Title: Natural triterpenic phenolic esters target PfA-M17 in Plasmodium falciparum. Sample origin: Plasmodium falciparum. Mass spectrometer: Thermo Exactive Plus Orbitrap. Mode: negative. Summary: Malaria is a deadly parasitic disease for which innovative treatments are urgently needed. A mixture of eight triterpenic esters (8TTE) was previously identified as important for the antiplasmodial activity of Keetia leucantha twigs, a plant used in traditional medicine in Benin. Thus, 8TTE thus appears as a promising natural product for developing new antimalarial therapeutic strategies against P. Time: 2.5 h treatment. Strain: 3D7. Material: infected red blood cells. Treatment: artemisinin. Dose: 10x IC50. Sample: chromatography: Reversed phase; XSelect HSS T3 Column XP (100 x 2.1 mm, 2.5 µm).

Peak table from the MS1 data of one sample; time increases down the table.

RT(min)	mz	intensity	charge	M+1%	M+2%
21.15	365.279	2.7e6	1	23	-
21.15	324.253	5.5e5	-	-	-
21.15	411.357	1.8e6	1	27	-
21.15	470.366	1.3e6	-	-	-
21.15	404.303	6.9e5	-	-	-
21.15	447.334	5.8e5	1	30	-
21.16	368.327	1.5e6	1	21	-
21.16	297.242	6.8e5	-	-	-
21.16	415.352	5.8e5	1	25	-
21.17	429.295	1.3e6	-	-	-
21.17	433.306	9.3e5	1	23	-
21.17	430.327	5.6e5	-	-	-
21.17	444.342	4.7e5	-	-	-
21.17	258.206	3.9e5	-	-	-
21.18	263.164	3.0e6	1	19	-
21.18	485.357	1.4e6	1	29	-
21.18	486.389	1.1e6	1	31	-
21.18	409.342	9.6e5	-	-	-
21.18	445.318	9.2e5	-	-	-
21.18	414.284	8.4e5	1	23	-
21.18	461.313	6.0e5	1	30	-
21.18	403.316	4.2e5	-	-	-
21.18	466.363	4.1e5	-	-	-
21.19	430.279	2.2e6	1	24	-
21.19	340.284	6.4e5	-	-	-
21.19	311.221	4.3e5	-	-	-
21.20	376.261	1.6e6	1	21	-
21.20	443.383	1.5e6	1	29	-
21.20	428.337	5.9e5	1	25	-
21.20	435.321	5.3e5	1	29	-
21.21	481.399	1.7e6	1	30	-
21.21	493.326	5.9e5	1	29	-
21.22	355.295	4.1e6	1	22	-
21.22	391.272	8.6e5	1	18	34
21.22	378.336	6.8e5	1	28	-
21.23	443.303	1.2e6	1	29	29
21.23	495.378	6.0e5	1	29	-
21.24	399.358	1.2e6	1	24	-
21.26	393.311	8.9e5	1	27	-
21.27	384.253	9.8e5	1	28	-
21.27	411.321	5.4e5	1	27	-
21.28	368.279	7.5e5	1	21	-
21.28	470.358	7.1e5	1	28	-
21.29	319.226	3.0e6	1	21	-
21.30	399.285	1.7e6	1	22	-
21.30	453.368	1.4e6	1	28	-
21.31	272.222	3.3e6	1	16	-
21.31	465.331	2.9e6	1	28	-
21.31	368.327	8.6e5	1	30	-
21.31	406.300	4.5e5	-	-	-
21.31	337.204	4.1e5	-	-	-
21.32	425.300	2.7e6	1	22	-
21.32	431.311	1.6e6	1	23	10
21.32	404.303	1.6e6	-	-	-
21.32	407.267	4.8e5	-	-	-
21.33	646.185	2.2e6	1	38	-
21.33	290.175	5.3e5	-	-	-
21.34	632.170	2.6e6	1	40	8
21.34	675.183	2.2e6	1	21	-
21.34	397.342	5.3e5	1	28	-
21.34	290.211	4.5e5	-	-	-
21.34	672.185	3.9e5	1	35	-
21.35	407.327	3.0e6	1	27	3
21.35	474.394	1.3e6	-	-	-
21.35	306.242	5.8e5	1	21	-
21.35	342.263	5.0e5	-	-	-
21.35	472.381	4.7e5	-	-	-
21.35	518.401	3.8e5	-	-	-
21.36	526.456	2.2e6	1	33	7
21.36	519.397	8.5e5	1	26	-
21.36	359.290	6.7e5	1	20	-
21.36	827.753	5.9e5	1	53	-
21.36	439.352	5.7e5	1	26	-
21.36	837.701	5.5e5	1	53	-
21.37	423.321	3.4e6	1	26	3
21.37	412.317	9.2e5	1	20	-
21.37	339.198	7.6e5	1	21	-
21.37	373.261	5.1e5	1	20	-
21.37	299.269	4.1e5	-	-	-
21.39	495.342	1.5e6	1	29	-
21.39	281.247	4.8e5	1	24	-
21.40	469.435	1.8e6	1	32	-
21.41	769.675	2.4e6	1	47	14
21.41	401.337	1.1e6	1	25	-
21.42	415.299	7.3e5	-	-	-
21.44	399.321	1.6e6	1	24	-
21.44	529.383	4.4e5	1	29	-
21.44	459.342	3.9e5	1	25	-
21.45	443.347	4.0e6	1	27	4
21.45	582.446	3.4e6	1	33	5
21.45	473.321	9.1e5	1	25	-
21.45	418.289	9.0e5	-	-	-
21.45	445.326	6.5e5	1	25	-
21.45	297.253	5.4e5	1	23	-
21.45	515.404	4.8e5	1	29	-
21.45	497.393	4.1e5	1	26	-
21.46	640.524	3.7e6	1	39	8
21.47	401.300	4.2e6	1	23	-
21.47	346.239	1.3e6	1	15	-
21.47	481.363	8.8e5	1	27	-
